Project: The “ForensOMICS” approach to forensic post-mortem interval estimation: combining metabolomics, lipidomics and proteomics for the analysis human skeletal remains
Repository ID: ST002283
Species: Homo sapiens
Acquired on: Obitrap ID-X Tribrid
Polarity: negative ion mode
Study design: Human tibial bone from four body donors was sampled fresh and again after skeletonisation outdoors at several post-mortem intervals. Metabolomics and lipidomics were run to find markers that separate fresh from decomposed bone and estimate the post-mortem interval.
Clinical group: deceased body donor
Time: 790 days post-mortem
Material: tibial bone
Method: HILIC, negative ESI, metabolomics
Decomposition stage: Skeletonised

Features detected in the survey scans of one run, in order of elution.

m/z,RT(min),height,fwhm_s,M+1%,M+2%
724.870,13.51,2.8e4,83,-,-
618.845,13.53,2.4e4,36,-,-
1068.737,13.53,2.3e4,8,-,-
720.782,13.55,2.3e4,29,-,-
637.322,13.55,2.3e4,24,-,-
1055.774,13.57,3.9e4,23,-,-
834.768,13.57,2.4e4,57,-,-
502.857,13.58,2.4e4,5,-,-
1069.808,13.65,2.5e4,8,-,-
1110.857,13.66,3.3e4,10,-,-
938.700,13.66,2.9e4,19,44,-
912.678,13.67,1.1e5,15,44,-
913.605,13.67,2.5e4,31,-,-
987.693,13.68,8.3e4,12,61,46
936.697,13.68,7.3e4,12,-,-
1067.807,13.68,2.7e4,37,93,-
981.760,13.70,3.3e4,14,-,-
689.392,13.70,2.4e4,35,-,-
798.424,13.70,2.4e4,49,-,-
1053.880,13.73,2.3e4,5,-,-
881.865,13.75,2.8e4,5,-,-
584.807,13.76,2.3e4,20,-,-
1078.837,13.78,4.5e4,37,-,-
997.818,13.78,2.5e4,4,-,-
778.810,13.82,2.4e4,23,-,-
780.564,13.83,2.4e4,40,-,-
651.869,13.83,2.2e4,34,-,-
560.807,13.85,2.4e4,15,-,-
1079.838,13.88,3.3e4,36,51,-
1112.855,13.88,2.3e4,64,-,-
1069.808,13.88,2.3e4,21,-,-
847.667,13.89,2.2e4,31,-,-
873.607,13.90,7.9e4,41,65,33
1180.853,13.90,2.3e4,47,-,-
979.758,13.93,1.1e5,54,-,-
1109.854,13.94,4.3e4,66,-,-
989.790,13.95,9.6e4,64,-,-
1077.834,13.96,5.4e4,45,-,-
1056.777,13.97,3.1e4,37,-,-
1182.896,14.00,2.6e4,39,-,-
1128.816,14.02,2.4e4,13,-,-
980.760,14.08,7.4e4,51,-,-
990.791,14.08,3.8e4,86,-,-
830.752,14.11,2.2e4,4,-,-
1119.881,14.15,9.1e4,70,-,-
1127.813,14.15,2.4e4,53,-,-
946.650,14.15,2.4e4,14,-,-
1179.849,14.16,2.4e4,18,-,-
628.871,14.19,2.4e4,18,-,-
840.782,14.19,2.2e4,38,-,-
909.897,14.20,2.4e4,8,-,-
1120.884,14.25,7.1e4,78,-,-
1013.817,14.31,2.3e4,9,-,-
377.300,14.31,2.9e4,20,-,-
842.790,14.31,2.4e4,38,-,-
734.827,14.33,2.5e4,4,-,-
1111.854,14.37,4.6e4,24,-,-
1053.798,14.39,2.3e4,54,-,-
1118.863,14.44,2.7e4,65,-,-
1015.820,14.45,2.9e4,9,-,-
1029.833,14.45,2.4e4,43,-,-
1179.849,14.47,2.6e4,25,-,-
1121.884,14.50,4.3e4,66,49,-
830.535,14.53,2.3e4,33,-,-
946.649,14.54,2.7e4,16,-,-
683.504,14.59,2.6e4,10,-,-
1013.818,14.59,2.5e4,12,-,-
377.300,14.59,2.4e4,15,-,-
421.314,14.66,2.3e4,11,-,-
